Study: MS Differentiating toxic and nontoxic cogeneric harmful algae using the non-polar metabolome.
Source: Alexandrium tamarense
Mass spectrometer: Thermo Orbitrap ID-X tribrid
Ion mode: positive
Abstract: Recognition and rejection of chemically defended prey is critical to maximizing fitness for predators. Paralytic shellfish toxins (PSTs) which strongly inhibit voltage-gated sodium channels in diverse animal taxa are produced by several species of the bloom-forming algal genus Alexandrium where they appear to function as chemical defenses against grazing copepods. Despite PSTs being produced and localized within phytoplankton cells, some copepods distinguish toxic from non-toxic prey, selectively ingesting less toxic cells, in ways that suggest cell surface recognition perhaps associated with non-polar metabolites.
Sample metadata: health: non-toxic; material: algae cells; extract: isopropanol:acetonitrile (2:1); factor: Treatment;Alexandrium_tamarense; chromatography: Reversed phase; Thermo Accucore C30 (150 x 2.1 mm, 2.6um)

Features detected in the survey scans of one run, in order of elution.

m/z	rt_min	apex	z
1668.337	7.60	4.9e5	1
1596.010	7.60	4.0e5	1
726.661	7.60	5.4e5	-
1108.854	7.60	5.3e5	-
1530.105	7.60	4.1e5	-
913.651	7.60	3.5e5	-
480.396	7.60	3.2e5	-
955.758	7.61	1.1e6	1
866.781	7.61	4.6e5	1
752.677	7.61	3.8e5	-
1666.400	7.62	7.7e5	1
1433.153	7.62	4.7e5	1
901.748	7.62	4.0e5	-
863.653	7.62	3.6e5	1
870.755	7.63	2.7e6	-
1527.088	7.63	8.4e5	1
1459.169	7.63	7.4e5	1
1721.371	7.63	5.7e5	1
1558.130	7.63	5.0e5	1
900.744	7.63	4.1e5	-
1573.216	7.63	3.5e5	1
1515.231	7.64	1.8e6	1
1672.176	7.64	9.1e5	1
1772.399	7.64	9.0e5	1
922.777	7.64	8.7e5	-
1719.435	7.64	7.9e5	-
913.669	7.64	7.8e5	1
1489.216	7.64	7.7e5	1
1822.415	7.64	4.7e5	1
963.684	7.64	4.1e5	-
1746.381	7.64	3.8e5	-
823.823	7.64	3.7e5	-
871.739	7.64	2.8e5	-
1767.444	7.65	1.3e6	1
1455.033	7.65	9.3e5	1
1817.460	7.65	7.4e5	1
934.786	7.65	6.2e5	1
1742.432	7.65	5.6e5	-
965.682	7.65	5.1e5	1
1496.093	7.65	4.3e5	1
1026.849	7.66	2.8e6	1
1458.077	7.66	7.5e5	1
949.805	7.66	5.1e5	-
1140.895	7.66	4.0e5	-
472.436	7.66	3.0e5	-
772.649	7.67	3.0e6	1
1121.836	7.67	2.5e6	1
1120.833	7.67	2.2e6	-
970.787	7.67	1.4e6	1
1132.854	7.67	1.4e6	1
1526.422	7.67	1.2e6	1
1020.802	7.67	1.1e6	1
930.755	7.67	8.6e5	1
855.727	7.67	7.7e5	-
1364.424	7.67	5.3e5	1
778.692	7.67	5.1e5	1
1484.093	7.67	5.1e5	1
777.604	7.67	4.9e5	1
1075.773	7.67	4.2e5	-
1571.488	7.67	4.0e5	-
964.687	7.67	3.6e5	-
1583.006	7.67	3.6e5	1
1158.870	7.67	3.3e5	1
1692.415	7.68	4.7e5	-
1697.372	7.68	4.4e5	1
856.741	7.68	4.2e5	-
907.522	7.68	3.2e5	-
845.742	7.69	1.4e6	1
891.727	7.69	8.1e5	-
1647.356	7.69	5.0e5	1
764.575	7.69	4.8e5	-
751.562	7.69	2.9e5	-
844.739	7.70	1.5e6	-
854.724	7.70	1.1e6	-
828.708	7.70	8.5e5	-
1525.421	7.70	6.6e5	-
1641.398	7.70	6.2e5	1
1473.185	7.70	6.1e5	1
1529.419	7.70	5.8e5	1
1615.381	7.70	5.4e5	1
1621.340	7.70	5.2e5	-
1569.489	7.70	3.7e5	1
837.638	7.70	3.4e5	-
1609.021	7.70	3.0e5	1
1572.124	7.71	3.1e6	1
1697.053	7.71	2.0e6	1
1667.413	7.71	8.5e5	1
872.771	7.71	7.1e5	1
1673.371	7.71	6.7e5	1
830.724	7.71	6.0e5	1
1546.108	7.71	5.6e5	1
1433.015	7.71	4.6e5	1
890.781	7.71	4.0e5	-
1748.395	7.71	3.1e5	1
858.755	7.71	2.8e5	-
1799.418	7.71	2.8e5	-
1717.428	7.72	1.3e6	1
1774.414	7.72	7.4e5	1
1693.424	7.72	5.0e5	-
950.729	7.72	4.2e5	-
1672.040	7.72	4.1e5	3
889.668	7.72	2.8e5	-
896.771	7.72	2.7e6	1
1743.444	7.72	1.1e6	1
1793.461	7.72	4.6e5	1
1725.396	7.72	3.5e5	-
1823.226	7.72	3.1e5	-
1769.459	7.73	2.8e6	1
924.801	7.73	1.3e6	-
939.684	7.73	7.9e5	-
573.488	7.73	5.9e5	-
1111.873	7.73	4.6e5	-
1110.870	7.73	3.8e5	-
1014.848	7.74	2.7e6	1
974.817	7.74	2.6e6	1
1078.880	7.74	2.1e6	1
1028.864	7.74	1.8e6	1
997.793	7.74	1.5e6	-
173.449	7.74	1.3e6	-
804.708	7.74	1.2e6	1
949.726	7.74	9.3e5	-
960.802	7.74	9.2e5	1
959.782	7.74	9.0e5	-
1768.447	7.74	7.5e5	-
623.503	7.74	6.3e5	-
902.760	7.74	4.5e5	-
908.525	7.74	4.0e5	-
908.761	7.74	3.7e5	-
810.755	7.75	2.7e6	1
1895.506	7.75	1.4e6	1
173.448	7.75	1.2e6	-
1845.489	7.75	1.2e6	1
1824.431	7.75	1.1e6	1
1946.525	7.75	9.5e5	1
1926.469	7.75	8.1e5	1
745.632	7.75	6.3e5	-
982.785	7.75	6.0e5	-
1851.237	7.75	3.5e5	-
1919.506	7.76	2.9e6	1
824.771	7.76	1.5e6	1
956.771	7.76	1.3e6	1
836.770	7.76	1.1e6	1
1022.817	7.76	9.2e5	1
850.786	7.76	7.4e5	1
992.700	7.76	7.3e5	-
1146.848	7.76	6.4e5	1
1924.463	7.76	6.2e5	1
1643.405	7.76	5.8e5	-
940.687	7.76	5.2e5	-
1041.713	7.76	4.1e5	-
1024.833	7.77	1.7e6	1
1874.446	7.77	1.2e6	1
880.739	7.77	1.2e6	1
999.741	7.77	1.2e6	1
989.700	7.77	9.2e5	1
1042.716	7.77	5.5e5	-
672.596	7.78	1.3e6	1
1010.817	7.78	7.3e5	1
1000.833	7.78	6.9e5	-
983.789	7.78	3.7e5	-
1472.093	7.79	2.2e6	1
1435.158	7.79	7.8e5	1
986.817	7.79	6.1e5	1
1438.444	7.79	5.4e5	1
1694.431	7.79	4.5e5	-
743.679	7.79	3.9e5	-
1134.870	7.80	2.6e6	1
914.808	7.80	4.2e5	-
1748.399	7.80	4.0e5	1
464.373	7.80	3.9e5	-
921.694	7.80	3.3e5	-
834.755	7.80	3.0e5	-
1623.037	7.81	2.6e6	1
844.730	7.81	2.2e6	1
820.739	7.81	1.8e6	1
1597.022	7.81	1.5e6	1
926.817	7.81	9.0e5	-
1599.440	7.81	7.5e5	1
1602.439	7.81	6.5e5	1
1139.825	7.81	6.0e5	1
1643.508	7.81	5.0e5	-
1645.506	7.81	3.8e5	-
1614.456	7.81	3.5e5	-
1698.382	7.81	3.2e5	1
1205.951	7.81	3.1e5	-
480.396	7.81	3.0e5	-
907.522	7.82	3.6e5	-
764.574	7.82	3.6e5	1
847.679	7.83	1.2e6	1
537.441	7.83	8.1e5	-
1836.239	7.83	2.9e5	1
1025.757	7.83	1.1e6	1
1557.134	7.83	8.0e5	1
1090.880	7.83	6.2e5	1
436.342	7.83	5.2e5	-
1104.896	7.83	4.5e5	1
1607.042	7.83	3.3e5	1
479.392	7.84	1.7e6	-
856.739	7.84	1.1e6	1
1046.817	7.84	7.6e5	1
1487.200	7.84	6.9e5	1
1141.839	7.84	4.6e5	1
1461.184	7.84	4.0e5	1
448.327	7.84	3.4e5	-
301.141	7.84	3.1e5	-
492.405	7.85	2.3e6	1
1586.161	7.85	2.2e6	1
925.726	7.85	1.5e6	1
413.266	7.85	7.9e5	1
904.775	7.85	5.9e5	1
999.819	7.85	5.1e5	-
949.805	7.85	4.4e5	-
992.855	7.85	3.2e5	-
1148.864	7.86	2.4e6	1
906.755	7.86	1.9e6	1
975.741	7.86	1.7e6	1
1040.864	7.86	1.1e6	1
1004.864	7.86	8.7e5	-
932.770	7.86	5.6e5	1
998.818	7.86	4.5e5	-
976.833	7.86	3.1e5	1
1054.880	7.87	8.9e5	1
684.650	7.87	4.7e5	1
754.729	7.87	3.5e5	1
831.727	7.87	2.8e5	-
1160.885	7.88	8.6e5	-
839.653	7.88	5.5e5	-
1798.493	7.88	3.0e5	-
847.749	7.89	1.6e6	1
1072.833	7.89	1.3e6	1
1659.082	7.89	9.2e5	1
1650.384	7.89	9.0e5	1
900.796	7.89	5.1e5	-
874.786	7.90	1.9e6	1
1700.400	7.90	1.7e6	1
1624.369	7.90	1.6e6	1
801.697	7.90	5.0e5	-
876.766	7.90	4.6e5	-
1645.428	7.91	2.5e6	-
1136.885	7.91	1.7e6	1
523.472	7.91	1.1e6	1
898.767	7.91	9.7e5	-
1161.889	7.91	7.1e5	-
951.820	7.91	5.5e5	-
922.786	7.92	2.9e6	1
912.802	7.92	1.8e6	1
859.750	7.92	9.9e5	1
173.448	7.92	9.7e5	-
910.786	7.92	8.9e5	1
926.781	7.92	8.5e5	1
860.771	7.92	8.1e5	1
889.668	7.92	6.4e5	1
545.456	7.92	6.1e5	-
1643.412	7.92	5.7e5	1
915.684	7.92	5.2e5	1
901.805	7.92	3.7e5	-
1486.108	7.92	3.3e5	1
595.472	7.92	3.1e5	-
936.802	7.92	3.1e5	-
1060.854	7.92	2.9e5	-
826.688	7.92	2.9e5	-
1674.384	7.93	2.1e6	1
1750.415	7.93	1.3e6	1
1724.399	7.93	1.2e6	1
1512.462	7.93	6.4e5	1
372.319	7.93	5.0e5	-
780.708	7.93	4.3e5	-
1501.216	7.94	1.0e6	1
1693.429	7.94	6.8e5	1
847.679	7.94	6.8e5	-
941.682	7.94	4.6e5	-
1475.200	7.94	4.4e5	1
1673.450	7.94	9.3e5	1
926.817	7.94	9.3e5	1
1112.885	7.94	8.5e5	1
581.435	7.94	3.6e5	-
1600.177	7.95	2.9e6	1
1771.475	7.95	1.9e6	1
536.438	7.95	1.8e6	-
1727.417	7.95	9.8e5	1
1753.429	7.95	7.8e5	-
1803.450	7.95	4.0e5	-
766.650	7.96	2.9e6	1
899.790	7.96	1.8e6	-
537.446	7.96	1.7e6	-
538.449	7.96	1.0e6	-
1797.492	7.96	7.3e5	1
1850.254	7.96	7.2e5	-
955.794	7.96	7.0e5	-
1676.457	7.96	6.3e5	1
1776.431	7.96	6.3e5	1
1823.506	7.97	1.7e6	1
686.612	7.97	9.8e5	1
1016.864	7.97	9.1e5	1
1174.880	7.97	9.1e5	1
976.833	7.97	7.0e5	-
1031.883	7.97	6.5e5	1
575.504	7.97	5.6e5	-
974.817	7.97	5.2e5	-
756.690	7.97	4.1e5	1
930.791	7.97	2.8e5	-
898.786	7.98	1.9e6	-
941.699	7.98	9.4e5	1
952.745	7.98	7.5e5	-
962.817	7.98	6.6e5	1
1828.462	7.98	5.8e5	1
932.770	7.98	5.5e5	1
993.713	7.98	5.3e5	1
807.727	7.98	3.6e5	-
1849.523	7.98	3.4e5	1
1851.257	7.99	1.1e6	1
977.837	7.99	7.2e5	-
961.797	7.99	3.3e5	-
479.392	8.00	1.9e6	1
1162.901	8.00	1.6e6	1
975.741	8.00	5.2e5	-
493.408	8.01	8.5e5	-
464.373	8.01	4.0e5	-
1167.856	8.01	3.6e5	1
1040.864	8.01	3.0e5	-
1192.860	8.01	3.0e5	-
1186.901	8.02	1.3e6	1
902.760	8.02	9.8e5	1
1778.233	8.02	7.7e5	1
448.327	8.02	4.0e5	-
750.559	8.02	3.9e5	-
1138.901	8.03	1.3e6	1
1643.087	8.03	1.1e6	1
413.266	8.03	7.3e5	1
1527.143	8.03	3.5e5	1
1188.916	8.04	1.5e6	1
1114.901	8.04	8.0e5	1
901.725	8.04	7.1e5	1
806.724	8.04	6.6e5	-
886.786	8.04	4.3e5	1
891.684	8.04	4.2e5	-
1143.856	8.04	4.2e5	1
1887.167	8.04	3.4e5	1
1022.817	8.05	1.4e6	1
873.774	8.05	9.5e5	1
858.755	8.05	8.5e5	-
1697.460	8.05	6.5e5	1
1702.415	8.05	6.0e5	1
865.669	8.05	5.2e5	1
1193.872	8.05	4.5e5	-
1165.920	8.05	4.2e5	-
856.739	8.05	4.1e5	-
1676.400	8.05	3.9e5	1
1500.124	8.05	3.9e5	1
1752.430	8.05	3.6e5	1
900.802	8.05	3.4e5	1
977.757	8.05	3.0e5	1
917.682	8.05	2.8e5	-
1589.481	8.06	6.1e5	1
821.742	8.06	5.7e5	-
1671.444	8.06	5.0e5	1
1155.835	8.06	3.8e5	1
1586.481	8.06	3.7e5	1
857.742	8.06	3.7e5	-
1228.927	8.06	3.3e5	1
1526.140	8.06	3.2e5	-
908.770	8.06	1.6e6	1
964.833	8.06	1.2e6	1
1205.851	8.06	1.1e6	1
906.791	8.06	9.4e5	1
1747.476	8.06	7.8e5	1
1270.974	8.06	4.1e5	1
1284.989	8.06	3.5e5	1
1721.467	8.07	2.7e6	1
956.807	8.07	2.5e6	1
899.710	8.07	1.1e6	1
978.849	8.07	1.1e6	1
859.758	8.07	5.6e5	1
961.762	8.07	3.2e5	1
832.739	8.08	2.3e6	1
1720.466	8.08	1.5e6	-
951.741	8.08	8.8e5	-
1627.388	8.08	5.3e5	1
1621.429	8.08	4.3e5	1
1648.447	8.08	3.6e5	-
850.786	8.09	6.9e5	1
798.736	8.09	4.2e5	-
1087.873	8.09	3.7e5	1
1652.399	8.09	3.5e5	1
974.818	8.09	3.3e5	1
1194.875	8.09	3.0e5	-
882.755	8.10	2.3e6	1
797.733	8.10	2.2e6	1
948.793	8.10	2.2e6	1
1550.353	8.10	1.3e6	1
1545.397	8.10	1.2e6	1
1571.413	8.10	1.1e6	1
1576.369	8.10	9.6e5	1
1525.341	8.10	5.0e5	-
549.488	8.10	4.8e5	-
836.770	8.10	4.8e5	1
495.441	8.10	4.3e5	1
815.653	8.10	3.5e5	1
867.666	8.10	3.4e5	-
927.742	8.10	3.3e5	-
